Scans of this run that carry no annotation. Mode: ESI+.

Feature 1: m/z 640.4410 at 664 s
Dominant: 186.128; 380.247; 409.266; 438.287; 438.797; 447.288; 467.309; 467.818; 489.325; 496.326; 525.357; 525.851; 554.377; 563.365; 581.353
Intermediate: 117.096; 349.181; 351.229; 389.236; 453.299; 460.304; 496.838; 505.323; 518.345; 547.365; 583.393; 592.379; 621.404

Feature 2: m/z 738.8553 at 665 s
Dominant: 117.097; 157.127; 175.138; 233.180; 380.247; 389.254; 402.261; 409.268; 431.284; 433.280; 438.290; 447.294; 460.300; 467.311; 489.321; 491.319; 496.333; 505.337; 518.345; 547.365; 563.377; 621.415; 665.444; 679.458; 723.484; 735.497; 735.836; 736.495

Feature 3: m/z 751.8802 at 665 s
Dominant: 117.096; 175.137; 366.234; 380.249; 389.255; 395.255; 409.270; 419.261; 424.276; 438.291; 447.294; 453.297; 467.310; 477.304; 482.317; 496.330; 505.336; 511.335; 525.349; 540.357; 569.377; 621.418; 651.429; 679.460; 709.471; 737.501
Intermediate: 157.127; 554.374

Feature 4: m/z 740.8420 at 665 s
Dominant: 740.844
Minor: 117.096; 175.138; 380.250; 389.253; 402.263; 409.268; 431.283; 433.278; 438.291; 438.791; 447.294; 460.303; 467.313; 489.321; 491.320; 496.332; 505.336; 518.344; 518.846; 525.353; 547.365; 563.377; 621.421; 665.445; 679.460; 723.484; 737.504

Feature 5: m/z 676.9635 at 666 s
Dominant: 117.097; 133.091; 175.137; 381.241; 424.272; 432.269; 446.290; 461.294; 475.310; 504.329; 512.327; 548.357; 563.370; 570.369; 674.452; 674.698; 674.955; 676.967
Intermediate: 157.130; 403.249; 482.320; 511.326; 519.334; 555.866; 656.428; 664.442; 674.197; 675.451

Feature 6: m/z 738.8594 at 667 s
Dominant: 117.097; 175.138; 402.262; 431.285; 433.281; 438.293; 447.293; 460.304; 467.314; 489.325; 496.334; 505.338; 518.346; 563.379; 621.420; 665.447; 679.463; 723.488
Intermediate: 99.087; 157.128; 233.179; 373.242; 375.239; 389.253; 409.270; 491.321; 549.363; 607.406

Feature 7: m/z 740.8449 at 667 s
Dominant: 740.846
Minor: 117.096; 175.138; 373.242; 380.250; 389.255; 402.261; 409.271; 431.285; 433.281; 438.292; 447.297; 460.304; 467.313; 467.814; 489.326; 489.829; 491.322; 496.335; 505.337; 518.345; 525.354; 547.363; 563.380; 621.422; 679.464; 723.489; 737.507

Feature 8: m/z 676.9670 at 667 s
Dominant: 117.095; 175.139; 432.275; 453.305; 468.302; 475.309; 483.312; 490.318; 496.325; 512.332; 519.338; 540.360; 541.353; 599.395; 656.449; 674.451; 674.699; 675.453
Intermediate: 87.050; 133.091; 305.163; 389.243; 410.270; 419.265; 424.278; 446.291; 497.329; 674.952

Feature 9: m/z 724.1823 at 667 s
Dominant: 706.153; 706.487; 720.830; 721.164; 721.498
Intermediate: 117.097; 175.138; 380.247; 389.254; 409.271; 409.773; 438.293; 447.296; 467.313; 467.813; 496.332; 496.835; 505.339; 525.352; 554.374; 563.380; 621.421; 679.462; 706.823; 721.831
Minor: 186.130; 313.203; 722.489

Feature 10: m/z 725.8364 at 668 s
Dominant: 725.838
Intermediate: 706.154; 706.488
Minor: 117.097; 175.138; 186.129; 351.230; 380.252; 389.255; 409.270; 409.776; 438.293; 438.793; 447.297; 467.314; 467.816; 496.336; 496.835; 505.338; 525.357; 525.855; 554.378; 563.380; 621.420; 679.463; 680.466; 706.826; 707.161

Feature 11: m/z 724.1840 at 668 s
Dominant: 438.293; 447.295; 467.314; 496.333; 505.338; 563.380; 621.422; 679.463; 706.156; 706.489; 720.832; 721.164; 721.498
Intermediate: 117.096; 175.138; 186.129; 233.179; 380.251; 389.255; 409.270; 467.814; 496.837; 525.355; 554.375; 583.396; 680.468; 706.821; 721.833

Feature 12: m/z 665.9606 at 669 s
Dominant: 117.097; 175.138; 663.448; 663.695; 665.960
Intermediate: 99.087; 133.091; 151.092; 157.128; 158.970; 226.956; 388.245; 391.235; 431.285; 432.280; 432.775; 467.308; 468.310; 490.315; 504.329; 511.342; 526.347; 548.355; 562.372; 577.379; 663.951; 664.199; 664.438

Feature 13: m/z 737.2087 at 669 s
Dominant: 117.097; 175.138; 373.241; 380.251; 389.255; 402.264; 409.270; 431.284; 433.283; 438.292; 447.297; 460.305; 467.315; 489.325; 491.321; 496.335; 505.336; 518.348; 525.357; 547.364; 563.380; 607.404; 621.421; 665.449; 679.463; 723.492
Intermediate: 157.128; 549.363

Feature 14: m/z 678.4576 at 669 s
Dominant: 678.456
Minor: 89.067; 117.096; 381.241; 405.247; 417.265; 424.278; 425.269; 431.281; 438.292; 447.292; 453.291; 467.317; 475.306; 482.322; 483.311; 496.336; 504.326; 505.326; 511.343; 534.339; 540.866; 554.378; 584.381; 607.401; 628.417; 675.453; 676.464

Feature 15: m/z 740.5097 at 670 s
Dominant: 740.510
Minor: 117.097; 373.241; 375.238; 380.251; 389.253; 402.263; 409.270; 431.282; 433.280; 438.292; 447.295; 460.305; 467.312; 489.323; 491.321; 496.334; 505.337; 518.344; 525.354; 547.366; 563.379; 607.406; 621.420; 665.448; 679.460; 723.487; 737.503

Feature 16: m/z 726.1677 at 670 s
Dominant: 726.169
Intermediate: 467.311
Minor: 117.097; 175.139; 186.129; 351.228; 371.244; 380.249; 389.254; 409.269; 409.774; 438.292; 438.795; 447.294; 467.812; 496.332; 496.833; 505.336; 525.354; 525.854; 554.374; 563.380; 583.397; 621.419; 679.463; 706.153; 706.487; 706.821

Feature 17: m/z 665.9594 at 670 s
Dominant: 175.138; 665.958
Intermediate: 117.096; 133.091; 226.956; 233.180; 409.270; 410.263; 417.272; 438.289; 446.290; 453.295; 461.299; 467.313; 482.318; 496.329; 497.323; 511.342; 519.340; 525.356; 526.336; 533.352; 548.356; 563.379; 583.391; 593.386; 663.436; 663.692

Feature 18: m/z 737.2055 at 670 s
Dominant: 117.096; 175.137; 373.239; 380.250; 402.262; 409.270; 431.282; 433.279; 438.291; 438.793; 447.296; 460.304; 460.804; 467.310; 489.325; 491.320; 496.332; 505.336; 518.346; 525.355; 547.367; 549.363; 563.380; 607.406; 621.419; 665.448; 679.463; 723.489

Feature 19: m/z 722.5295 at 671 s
Dominant: 117.097; 380.249; 389.254; 409.270; 438.290; 447.296; 467.312; 496.333; 505.336; 525.354; 563.378; 621.420; 679.460
Intermediate: 157.127; 175.139; 186.129; 233.179; 313.203; 409.772; 438.791; 467.815; 496.837; 525.856; 554.373; 554.874; 583.397; 680.465; 720.827

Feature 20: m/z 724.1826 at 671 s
Dominant: 117.097; 175.138; 380.249; 389.254; 409.271; 438.292; 438.795; 447.294; 467.312; 496.333; 505.336; 525.353; 563.378; 621.421; 679.461
Intermediate: 157.128; 186.129; 233.179; 351.229; 409.773; 467.815; 496.835; 525.856; 554.374; 622.426; 680.466; 720.830; 721.162

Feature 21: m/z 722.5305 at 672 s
Dominant: 117.097; 380.251; 389.254; 409.271; 438.293; 447.295; 467.311; 496.334; 505.336; 525.356; 563.379; 621.421; 679.464
Intermediate: 157.109; 157.127; 175.138; 186.130; 233.180; 313.202; 351.228; 409.770; 438.794; 467.814; 496.836; 525.856; 554.375; 583.398; 680.465

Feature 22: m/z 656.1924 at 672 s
Dominant: 656.191
Minor: 99.087; 117.096; 133.093; 374.230; 381.231; 388.248; 395.255; 405.250; 417.266; 439.282; 446.292; 453.298; 460.308; 475.311; 482.319; 497.322; 504.332; 511.337; 526.343; 548.359; 555.365; 569.372; 577.373; 620.418; 652.690; 652.944; 653.187

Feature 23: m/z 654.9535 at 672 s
Dominant: 410.256; 417.268; 652.439; 652.691; 652.943
Intermediate: 117.096; 133.092; 157.128; 175.138; 226.957; 361.224; 403.254; 424.266; 439.286; 446.290; 453.296; 461.299; 468.299; 475.308; 497.824; 511.335; 519.337; 540.355; 555.365; 562.379; 577.384; 591.405; 653.436

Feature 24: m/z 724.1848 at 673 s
Dominant: 117.097; 389.254; 409.271; 438.291; 447.295; 467.314; 496.334; 505.337; 525.357; 563.378; 621.421; 679.462
Intermediate: 99.087; 157.128; 175.138; 186.130; 233.180; 351.231; 371.245; 380.250; 409.771; 438.794; 467.814; 496.837; 525.856; 554.375; 583.395; 680.466

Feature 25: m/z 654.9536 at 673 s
Dominant: 117.096; 133.092; 157.128; 175.138; 226.958; 417.270; 439.285; 446.292; 453.297; 467.315; 475.306; 504.328; 511.344; 519.334; 526.344; 555.371; 651.434; 652.432; 652.696; 652.938
Intermediate: 377.219; 410.259; 475.815; 477.304; 497.327; 533.355; 540.862; 653.187

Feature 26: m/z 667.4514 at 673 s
Dominant: 667.449
Minor: 117.097; 133.091; 175.138; 226.956; 366.231; 403.258; 409.271; 417.265; 438.296; 439.290; 453.300; 460.300; 467.312; 475.306; 482.320; 489.324; 496.333; 497.329; 504.333; 518.343; 525.350; 533.350; 547.358; 548.355; 554.374; 583.395; 621.426

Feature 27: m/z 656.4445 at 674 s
Dominant: 656.444
Minor: 99.087; 117.096; 175.137; 226.954; 233.180; 388.246; 395.256; 410.260; 417.268; 424.280; 432.278; 439.283; 447.294; 453.297; 461.290; 467.313; 482.314; 504.334; 511.339; 526.345; 533.350; 540.359; 548.359; 555.368; 569.379; 591.392; 653.438

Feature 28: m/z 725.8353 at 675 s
Dominant: 725.836
Minor: 117.097; 175.138; 186.129; 313.203; 351.228; 371.243; 380.251; 389.255; 409.271; 409.773; 438.292; 438.792; 447.297; 467.313; 467.814; 496.334; 496.837; 505.337; 525.354; 525.856; 554.376; 554.876; 563.380; 583.394; 621.421; 679.462; 680.467

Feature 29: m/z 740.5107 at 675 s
Dominant: 740.511
Minor: 117.096; 175.138; 373.242; 375.238; 380.250; 389.254; 402.264; 409.270; 431.283; 433.280; 438.292; 447.296; 460.305; 467.310; 489.325; 489.828; 496.335; 505.339; 518.348; 525.354; 547.367; 563.378; 607.406; 621.420; 679.463; 723.492; 737.503

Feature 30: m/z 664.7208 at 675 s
Dominant: 117.097; 226.956; 233.181; 409.271; 438.289; 438.799; 447.297; 467.308; 496.334; 505.339; 525.347; 548.359; 563.374; 583.394; 621.420; 645.193
Intermediate: 87.052; 158.969; 175.138; 366.233; 393.215; 417.268; 475.309; 496.837; 518.341; 526.353; 569.379; 612.415

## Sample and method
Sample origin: Mus musculus
MS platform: impact
Sample: extract: 50% methanol; infection phase: post; treatment: Trypanosoma cruzi infection (CL+Luc); material: feces; time: day 49 post-infection; health: Chagas disease (infected); latitude and longitude as deposited: 32.84 N, 117.26 W; method: LC-MS C18 positive ESI, maXis Impact
